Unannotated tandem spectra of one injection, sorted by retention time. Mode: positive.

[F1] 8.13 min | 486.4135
m/z: 109.101 111.117 115.075 123.117 125.060 137.132 143.070 291.304 309.314 447.348
Relative intensity: 14.4 8.7 8.3 7.3 100.0 6.4 60.2 2.2 2.1 2.3

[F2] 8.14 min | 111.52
m/z: 100.957 102.956 104.952 105.999
Relative intensity: 100.0 54.5 48.8 14.7

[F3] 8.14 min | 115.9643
m/z: 115.964 116.071 116.082 116.107 116.144
Relative intensity: 58.0 24.5 5.5 60.3 100.0

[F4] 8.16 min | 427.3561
m/z: 109.102 121.101 123.117 137.133 167.105 173.096 269.190 391.335 409.345 427.357
Relative intensity: 27.2 5.1 10.6 5.0 5.1 82.8 46.7 14.9 100.0 23.8

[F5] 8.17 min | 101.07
m/z: 101.071 101.079 101.108 101.116
Relative intensity: 100.0 27.8 6.4 3.1

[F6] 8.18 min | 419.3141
m/z: 109.101 149.023 153.054
Relative intensity: 2.8 100.0 41.3

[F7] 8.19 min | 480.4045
m/z: 105.070 107.086 111.044 121.101 133.101 143.085 161.096 177.091 179.107 445.369
Relative intensity: 7.2 17.0 100.0 6.1 36.7 5.4 61.9 10.0 24.5 5.1

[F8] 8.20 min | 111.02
m/z: 102.956
Relative intensity: 100.0

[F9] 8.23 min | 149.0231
m/z: 105.034 107.086 121.028 121.101 149.023
Relative intensity: 34.6 1.4 13.4 1.6 100.0

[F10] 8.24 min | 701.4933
m/z: 195.002 261.146 279.023 317.171 319.186 399.214 411.087 417.224 545.416 701.493
Relative intensity: 3.4 19.7 1.8 2.5 2.0 1.9 1.6 100.0 9.0 99.7

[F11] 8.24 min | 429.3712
m/z: 109.102 163.111 165.091 177.091 185.153 191.106 205.122 219.139 233.152 429.372
Relative intensity: 5.2 20.8 100.0 5.2 14.6 9.3 7.8 5.2 5.9 33.0

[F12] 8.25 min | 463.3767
m/z: 137.060 139.075 165.091 167.070 177.091 179.070 399.361 403.356 417.372 445.366
Relative intensity: 18.3 31.7 16.9 13.6 100.0 21.5 14.1 20.4 16.6 36.9

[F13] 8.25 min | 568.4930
m/z: 119.086 126.091 138.091 139.075 156.102 165.091 174.112 183.102 550.482 568.494
Relative intensity: 12.0 24.0 100.0 21.8 69.8 31.1 22.8 23.3 48.2 41.0

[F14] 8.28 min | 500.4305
m/z: 109.101 111.117 113.060 115.075 123.117 125.060 137.132 143.070 323.329 447.344
Relative intensity: 13.1 10.4 4.3 6.9 10.1 100.0 3.4 62.7 3.8 3.4

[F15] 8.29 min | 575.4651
m/z: 139.052 261.146 291.156 291.192 295.223 314.156 319.222
Relative intensity: 3.3 25.3 45.2 100.0 5.5 4.5 38.8

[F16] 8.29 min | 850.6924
m/z: 109.101 119.085 133.085 133.101 135.117 245.226 271.241 307.262 309.278 837.052
Relative intensity: 4.5 4.7 12.3 4.4 5.5 12.3 3.7 100.0 6.2 4.2

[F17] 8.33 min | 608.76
m/z: 117.091 241.851 389.253 409.768 438.284 438.789 447.294 467.809 505.331 563.379
Relative intensity: 58.3 40.9 100.0 43.2 45.0 51.9 55.6 46.0 39.8 39.2

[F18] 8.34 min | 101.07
m/z: 101.035 101.071 101.079 101.108
Relative intensity: 23.4 100.0 14.8 17.9

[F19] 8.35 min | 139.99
m/z: 116.972 122.071 123.091 126.968 139.987
Relative intensity: 100.0 10.1 1.8 1.6 4.0

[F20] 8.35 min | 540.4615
m/z: 101.060 113.060 129.055 133.101 147.117 151.112 157.101 175.111 193.122 211.133
Relative intensity: 53.6 51.4 24.1 70.7 31.6 17.8 24.8 94.8 100.0 49.2

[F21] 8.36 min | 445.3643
m/z: 121.101 161.093 182.018 203.126 204.957 258.877 311.305 359.028 400.000 445.364
Relative intensity: 14.2 55.2 2.9 3.2 3.1 2.8 3.0 5.7 3.4 100.0

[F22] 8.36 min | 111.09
m/z: 102.957 111.092
Relative intensity: 1.6 100.0

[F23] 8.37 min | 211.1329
m/z: 101.060 105.070 113.060 133.101 147.117 149.060 151.111 157.101 175.112 193.122
Relative intensity: 59.1 30.7 99.0 100.0 39.1 24.1 24.6 36.5 93.1 35.5

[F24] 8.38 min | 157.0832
m/z: 115.964 116.972 133.975 157.084
Relative intensity: 100.0 3.0 16.9 48.9

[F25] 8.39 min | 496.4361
m/z: 107.086 121.065 121.101 133.101 135.117 149.133 159.117 177.127 195.138 478.422
Relative intensity: 16.7 15.3 10.3 10.9 54.8 33.1 36.8 100.0 39.5 6.4

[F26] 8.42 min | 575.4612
m/z: 291.193 319.224 355.203 529.048 560.324 575.468
Relative intensity: 24.7 35.9 5.5 5.7 5.5 100.0

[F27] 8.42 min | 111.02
m/z: 102.957
Relative intensity: 100.0

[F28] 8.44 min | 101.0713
m/z: 101.035 101.071 101.079 101.108
Relative intensity: 29.0 100.0 13.3 24.3

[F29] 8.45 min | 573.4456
m/z: 109.067 119.085 135.116 195.099 198.156 226.198 261.146 289.177 317.208 573.447
Relative intensity: 1.1 1.2 1.2 2.0 1.1 1.2 100.0 22.5 14.9 34.8

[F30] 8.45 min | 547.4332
m/z: 101.071 217.120 235.130 282.017 309.328 547.431
Relative intensity: 6.0 1.2 100.0 1.3 1.5 20.6

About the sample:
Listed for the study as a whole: Homo sapiens, Felis catus
MS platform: qExactive
Sample: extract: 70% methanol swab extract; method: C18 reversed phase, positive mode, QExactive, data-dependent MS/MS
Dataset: Fermentation Festival Samples GNPS
Keywords: Fermentation
